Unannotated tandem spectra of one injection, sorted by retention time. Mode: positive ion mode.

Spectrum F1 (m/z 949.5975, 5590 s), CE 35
930.973: 999
913.223: 528

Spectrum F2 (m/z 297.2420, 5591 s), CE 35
279.185: 999
261.278: 32
239.070: 47
196.830: 22

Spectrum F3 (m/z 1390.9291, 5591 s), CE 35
1052.577: 999
982.838: 921

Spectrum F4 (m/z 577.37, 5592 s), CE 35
464.435: 999
443.736: 32
405.296: 26
298.863: 72

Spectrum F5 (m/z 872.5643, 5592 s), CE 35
855.080: 327
854.298: 392
813.635: 999
812.898: 568
810.110: 590
736.567: 282
691.609: 272
689.761: 404
630.643: 481
605.307: 513
464.110: 218
461.410: 432
385.225: 420
351.223: 151
349.318: 102

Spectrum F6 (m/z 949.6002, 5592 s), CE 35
931.314: 180
929.203: 110
891.749: 999
877.235: 450
631.328: 170
445.360: 180

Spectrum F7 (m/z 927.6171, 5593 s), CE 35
671.745: 95
464.398: 779
446.548: 999
310.044: 569

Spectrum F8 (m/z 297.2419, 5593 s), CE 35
279.194: 999
261.209: 42

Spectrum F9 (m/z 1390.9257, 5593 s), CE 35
1152.484: 999

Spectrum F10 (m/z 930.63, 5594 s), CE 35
868.935: 999
742.327: 597
519.261: 884
479.566: 484
465.387: 571

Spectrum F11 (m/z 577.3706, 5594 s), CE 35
558.895: 129
545.376: 23
509.883: 63
466.363: 28
464.447: 999
395.224: 29
297.331: 122
213.886: 39
206.125: 23
163.889: 94

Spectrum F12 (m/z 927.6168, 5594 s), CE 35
787.259: 34
781.063: 32
464.361: 999
446.270: 379

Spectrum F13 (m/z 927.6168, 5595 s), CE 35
882.821: 278
857.805: 141
671.659: 141
668.491: 159
654.819: 318
549.793: 96
534.821: 211
465.200: 623
464.265: 999
446.538: 96

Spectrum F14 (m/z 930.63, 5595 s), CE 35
912.622: 892
723.393: 581
664.548: 721
642.661: 999
621.216: 850
516.603: 312
467.669: 192
312.045: 441

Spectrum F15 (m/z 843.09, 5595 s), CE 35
825.349: 587
824.614: 999
807.363: 295
806.747: 291
688.688: 190
545.473: 287
523.144: 122

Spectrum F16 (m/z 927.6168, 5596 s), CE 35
908.776: 43
712.659: 64
464.403: 999
446.296: 407
310.248: 25

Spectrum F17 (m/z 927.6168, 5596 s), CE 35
910.525: 153
751.580: 79
713.815: 102
712.721: 64
662.471: 98
619.426: 172
583.449: 46
479.360: 161
465.477: 999
464.286: 946
320.193: 82
311.669: 130
292.363: 90
283.200: 116

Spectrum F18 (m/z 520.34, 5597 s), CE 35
502.431: 999
184.058: 163

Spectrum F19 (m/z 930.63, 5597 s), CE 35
913.843: 999
911.645: 471
887.413: 324
806.126: 443
801.890: 622
789.287: 704
745.766: 346
567.197: 502
550.451: 168
514.335: 256
466.295: 326
406.381: 493
371.390: 74
269.168: 91

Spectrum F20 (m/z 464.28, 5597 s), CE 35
446.319: 999
390.430: 22

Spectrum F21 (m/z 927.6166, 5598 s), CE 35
871.738: 39
870.492: 55
819.149: 70
685.153: 53
465.407: 489
464.450: 999
447.401: 187

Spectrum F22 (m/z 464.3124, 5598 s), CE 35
448.399: 999
447.371: 270
446.391: 77

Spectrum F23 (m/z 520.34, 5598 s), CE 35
502.460: 999
184.051: 180

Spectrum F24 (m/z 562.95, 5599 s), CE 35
553.166: 99
545.696: 703
544.441: 324
527.100: 274
526.183: 172
519.886: 104
519.232: 744
517.233: 999
513.098: 232
509.369: 180
501.237: 160
499.489: 119
482.437: 236
463.496: 46
454.400: 375
434.430: 166
433.419: 220
431.320: 145
414.130: 215
387.377: 66
377.265: 494
356.950: 77
261.022: 73
258.921: 285
232.936: 231

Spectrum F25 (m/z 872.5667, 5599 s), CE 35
855.660: 424
854.541: 554
853.343: 261
840.001: 61
826.801: 253
813.839: 999
812.437: 159
772.441: 231
725.422: 291
712.537: 240
689.088: 119
605.402: 160
577.715: 88
545.638: 294
522.242: 112
512.570: 61
510.547: 376
501.358: 227
495.058: 67
474.681: 499
461.706: 170

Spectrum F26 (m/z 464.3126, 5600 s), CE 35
448.346: 999
447.368: 677
446.488: 52
311.370: 236
310.335: 107

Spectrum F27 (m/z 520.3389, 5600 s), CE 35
515.334: 29
504.011: 40
502.510: 999
484.566: 51
472.411: 40
471.528: 41
459.534: 41
278.257: 147
183.973: 142

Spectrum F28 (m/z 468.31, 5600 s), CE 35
450.177: 999
448.727: 36
327.301: 337

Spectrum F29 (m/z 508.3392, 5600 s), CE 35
490.469: 999
285.249: 29
183.958: 92

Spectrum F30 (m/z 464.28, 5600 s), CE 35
446.340: 999
292.301: 54

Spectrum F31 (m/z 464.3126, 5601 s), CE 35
446.322: 999
310.371: 284

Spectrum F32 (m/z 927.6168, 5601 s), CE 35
738.275: 406
736.309: 999
649.375: 426
465.453: 868
310.315: 594

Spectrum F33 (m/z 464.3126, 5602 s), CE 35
448.373: 999
447.402: 578
446.301: 58
392.223: 42
310.384: 125
294.310: 32

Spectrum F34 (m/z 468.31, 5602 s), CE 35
450.356: 999
449.484: 444
448.344: 30
407.079: 55
327.287: 420

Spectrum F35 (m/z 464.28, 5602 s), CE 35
446.345: 999
310.338: 315

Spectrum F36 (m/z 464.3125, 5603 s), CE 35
446.316: 999
310.365: 294

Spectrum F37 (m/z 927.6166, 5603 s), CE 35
466.491: 999
464.179: 199
448.460: 442
446.503: 505
310.743: 582

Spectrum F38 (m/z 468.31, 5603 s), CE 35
450.400: 999
449.770: 302
448.441: 22
421.953: 22
419.215: 25
407.155: 95
327.304: 454
298.671: 23
273.323: 28

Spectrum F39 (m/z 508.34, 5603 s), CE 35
490.421: 999
472.202: 22
184.108: 135

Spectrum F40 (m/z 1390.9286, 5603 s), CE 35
1316.139: 999

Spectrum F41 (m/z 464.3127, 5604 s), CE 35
446.384: 999
390.403: 23
310.348: 328

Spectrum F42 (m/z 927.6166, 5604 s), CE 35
910.617: 111
782.142: 40
739.748: 269
714.617: 286
642.043: 123
558.144: 68
466.246: 574
465.537: 999
464.535: 329
448.700: 176
447.419: 48
363.409: 72
311.209: 48

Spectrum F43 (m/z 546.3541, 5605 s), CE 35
528.448: 999
474.555: 36
184.105: 369

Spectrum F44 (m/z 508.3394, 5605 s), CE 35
490.471: 999
449.004: 55
258.243: 38
184.027: 191

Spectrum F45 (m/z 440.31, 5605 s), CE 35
423.148: 24
422.272: 999
409.680: 44
399.361: 21
397.162: 219
395.715: 91
385.423: 42
379.128: 55
365.781: 39

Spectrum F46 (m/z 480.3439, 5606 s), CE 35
470.822: 668
463.382: 233
462.334: 999
449.444: 270
448.722: 410
444.983: 99
437.339: 656
421.274: 197
419.440: 259
401.274: 580
394.259: 146
339.265: 528
285.063: 267
265.273: 210
223.041: 496
184.116: 687

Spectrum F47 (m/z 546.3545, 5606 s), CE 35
529.255: 54
528.412: 999
485.055: 37
479.404: 22
426.112: 32
397.162: 28
242.005: 24
184.023: 629

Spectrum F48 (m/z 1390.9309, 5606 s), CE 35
754.236: 999
641.635: 579

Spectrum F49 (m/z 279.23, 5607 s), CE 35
260.706: 101
251.144: 71
222.919: 72
221.281: 50
217.259: 32
209.229: 148
204.845: 999
202.947: 25
201.106: 43
195.230: 45
190.899: 69
183.025: 29
181.146: 55
179.059: 47
177.137: 52
173.032: 113
167.077: 44
165.019: 229
162.987: 169
150.903: 85
148.973: 102
147.084: 59
141.019: 20
136.971: 101
135.099: 20
122.963: 29
121.142: 22

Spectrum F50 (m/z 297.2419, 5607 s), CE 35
280.253: 999
262.318: 32

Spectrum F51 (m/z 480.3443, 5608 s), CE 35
462.564: 999
437.119: 166
431.046: 118
419.230: 136
413.145: 196
401.075: 455
339.732: 104
326.975: 41
149.160: 105

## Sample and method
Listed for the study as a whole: food metagenome, blank sample
MS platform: LTQ-FT (Thermo Fisher Scientific)
Sample: food: Pork hum; organism: food metagenome
Dataset: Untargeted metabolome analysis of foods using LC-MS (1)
